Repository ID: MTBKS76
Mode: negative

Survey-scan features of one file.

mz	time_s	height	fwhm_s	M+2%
800.653	328	2.7e5	8	71
464.806	328	2.7e5	10	37
380.844	328	2.7e5	10	30
296.882	328	2.7e5	12	-
884.614	328	2.3e5	7	79
212.921	328	1.2e5	12	-
1052.539	328	7.9e4	8	94
298.881	328	6.5e4	10	-
675.709	328	5.8e4	8	-
759.671	328	5.6e4	7	-
888.613	328	5.5e4	6	-
674.710	328	5.1e4	6	-
720.688	328	4.6e4	12	-
758.672	328	4.4e4	6	-
843.634	328	4.1e4	7	-
636.725	328	4.0e4	8	-
793.665	328	4.0e4	7	-
1136.503	328	3.6e4	7	-
972.574	328	3.0e4	7	-
1056.535	328	2.9e4	6	-
890.579	329	9.9e4	6	-
1060.503	329	5.2e4	5	-
668.725	329	3.0e4	8	-
806.618	331	1.5e5	5	-
808.619	331	1.1e5	7	-
724.658	331	8.8e4	7	-
892.580	331	8.6e4	5	-
976.541	331	7.2e4	5	-
874.609	331	4.7e4	8	-
776.632	333	5.2e4	7	-
602.747	335	1.3e5	5	-
466.813	335	1.0e5	6	-
738.677	335	1.0e5	8	-
232.902	335	6.9e4	8	-
504.769	335	5.5e4	5	-
368.836	335	4.0e4	5	-
591.179	335	3.8e4	13	-
526.834	336	1.7e5	6	-
662.768	336	1.7e5	6	-
428.857	336	1.6e5	8	-
